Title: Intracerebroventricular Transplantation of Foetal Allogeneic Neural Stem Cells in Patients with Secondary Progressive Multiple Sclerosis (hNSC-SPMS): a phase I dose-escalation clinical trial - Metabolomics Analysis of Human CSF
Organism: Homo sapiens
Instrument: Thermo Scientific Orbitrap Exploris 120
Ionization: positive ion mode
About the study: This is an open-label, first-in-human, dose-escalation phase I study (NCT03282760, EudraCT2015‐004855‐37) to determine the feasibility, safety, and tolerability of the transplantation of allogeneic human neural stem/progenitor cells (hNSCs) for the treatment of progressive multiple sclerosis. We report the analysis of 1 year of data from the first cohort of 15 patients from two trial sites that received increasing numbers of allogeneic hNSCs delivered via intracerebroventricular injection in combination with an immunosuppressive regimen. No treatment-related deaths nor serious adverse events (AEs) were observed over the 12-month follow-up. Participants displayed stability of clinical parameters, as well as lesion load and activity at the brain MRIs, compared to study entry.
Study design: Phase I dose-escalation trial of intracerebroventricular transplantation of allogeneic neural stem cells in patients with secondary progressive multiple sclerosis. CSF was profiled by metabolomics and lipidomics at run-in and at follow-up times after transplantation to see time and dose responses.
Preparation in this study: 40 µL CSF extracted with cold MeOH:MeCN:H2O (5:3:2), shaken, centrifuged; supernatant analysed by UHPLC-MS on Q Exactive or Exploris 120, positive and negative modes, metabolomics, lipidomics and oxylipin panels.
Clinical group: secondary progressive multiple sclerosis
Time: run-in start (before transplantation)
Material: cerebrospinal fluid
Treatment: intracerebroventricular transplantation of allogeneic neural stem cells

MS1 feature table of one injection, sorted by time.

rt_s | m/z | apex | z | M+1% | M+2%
44 | 372.7380 | 8.4e4 | - | - | -
44 | 312.7823 | 6.9e4 | - | - | -
44 | 188.0706 | 6.6e4 | - | - | -
44 | 261.1308 | 3.6e5 | 1 | 10 | -
44 | 239.1489 | 1.1e5 | - | - | -
44 | 582.2076 | 8.4e4 | 1 | 53 | -
44 | 205.0971 | 8.2e4 | - | - | -
44 | 441.1885 | 6.2e4 | - | - | -
44 | 432.6938 | 5.6e4 | - | - | -
44 | 430.6968 | 5.3e4 | - | - | -
44 | 508.1885 | 5.2e4 | - | - | -
44 | 185.1284 | 1.1e5 | - | - | -
44 | 374.7350 | 7.9e4 | - | - | -
44 | 656.2264 | 5.1e4 | 1 | 46 | -
44 | 170.9698 | 5.1e4 | - | - | -
44 | 370.7410 | 4.5e4 | - | - | -
44 | 491.1621 | 4.0e4 | - | - | -
44 | 477.1464 | 2.7e5 | 1 | 37 | -
45 | 314.7794 | 1.1e5 | - | - | -
45 | 187.1263 | 6.8e4 | - | - | -
45 | 593.1581 | 1.7e5 | - | - | -
45 | 316.7765 | 6.3e4 | - | - | -
46 | 125.0711 | 5.7e4 | - | - | -
47 | 110.5218 | 6.7e4 | - | - | -
47 | 236.9982 | 5.5e5 | 1 | 7 | -
47 | 258.9801 | 2.2e5 | - | - | -
47 | 316.9388 | 8.7e4 | - | - | -
47 | 208.8175 | 7.5e4 | - | - | -
47 | 206.8204 | 7.3e4 | - | - | -
47 | 189.8883 | 5.6e4 | - | - | -
47 | 264.7791 | 5.2e4 | - | - | -
47 | 131.9299 | 2.8e5 | - | - | -
47 | 176.9519 | 5.5e4 | - | - | -
47 | 322.7378 | 4.7e4 | - | - | -
47 | 203.9747 | 4.0e4 | - | - | -
48 | 110.5216 | 1.0e5 | - | - | -
48 | 266.7760 | 6.5e4 | - | - | -
48 | 382.6934 | 5.2e4 | - | - | -
48 | 326.7316 | 4.7e4 | - | - | -
48 | 182.9475 | 4.4e4 | - | - | -
48 | 384.6904 | 4.0e4 | - | - | -
48 | 170.9610 | 1.0e5 | - | - | -
48 | 151.9374 | 8.0e4 | - | - | -
48 | 324.7346 | 6.6e4 | - | - | -
48 | 213.9829 | 4.2e4 | - | - | -
48 | 191.8854 | 4.1e4 | - | - | -
48 | 149.9404 | 2.2e5 | - | - | -
48 | 133.9269 | 8.5e4 | - | - | -
49 | 176.9539 | 4.4e4 | - | - | -
49 | 127.9795 | 2.2e5 | - | - | -
49 | 105.5201 | 2.2e5 | - | - | -
49 | 145.9899 | 1.1e5 | - | - | -
49 | 168.9825 | 7.6e4 | - | - | -
49 | 169.0059 | 5.6e4 | - | - | -
49 | 183.9862 | 4.4e4 | - | - | -
49 | 304.9122 | 4.4e4 | - | - | -
49 | 82.5371 | 6.2e5 | - | - | -
49 | 110.5219 | 1.7e5 | - | - | -
49 | 99.0098 | 8.3e4 | - | - | -
49 | 109.5218 | 4.6e4 | - | - | -
49 | 99.0138 | 4.9e5 | - | - | -
49 | 94.0452 | 1.9e5 | - | - | -
49 | 90.0071 | 8.8e4 | - | - | -
49 | 134.0393 | 6.3e4 | - | - | -
50 | 108.0151 | 9.3e4 | - | - | -
50 | 143.0396 | 7.3e4 | - | - | -
50 | 271.9852 | 5.7e4 | - | - | -
50 | 158.9978 | 5.2e4 | - | - | -
50 | 90.0085 | 2.6e5 | - | - | -
50 | 125.9864 | 8.1e4 | - | - | -
50 | 106.5203 | 7.2e4 | - | - | -
50 | 182.0291 | 6.9e4 | - | - | -
50 | 155.9745 | 4.8e4 | - | - | -
50 | 102.5529 | 4.0e4 | - | - | -
50 | 173.9848 | 4.0e4 | - | - | -
50 | 99.0124 | 1.4e5 | - | - | -
50 | 112.5197 | 5.0e4 | - | - | -
51 | 73.5318 | 1.2e5 | - | - | -
51 | 140.9958 | 7.3e4 | - | - | -
51 | 167.0128 | 4.7e4 | - | - | -
51 | 186.0086 | 7.2e4 | - | - | -
51 | 177.0083 | 5.2e4 | - | - | -
51 | 120.0237 | 4.9e4 | - | - | -
51 | 119.0295 | 4.0e4 | - | - | -
52 | 129.0547 | 4.8e4 | - | - | -
52 | 186.9927 | 1.2e5 | - | - | -
52 | 170.9816 | 1.2e5 | - | - | -
52 | 162.9927 | 5.8e4 | - | - | -
52 | 303.8837 | 4.8e4 | - | - | -
52 | 142.9665 | 9.8e4 | - | - | -
52 | 149.9559 | 5.7e4 | - | - | -
52 | 190.9875 | 1.9e5 | - | - | -
52 | 113.0711 | 4.6e4 | - | - | -
53 | 120.5258 | 4.0e4 | - | - | -
53 | 185.9833 | 1.2e5 | - | - | -
53 | 162.9674 | 5.0e4 | - | - | -
53 | 191.9827 | 4.0e4 | - | - | -
53 | 204.1230 | 2.7e5 | - | - | -
53 | 126.9717 | 1.7e5 | - | - | -
53 | 137.9876 | 1.5e5 | - | - | -
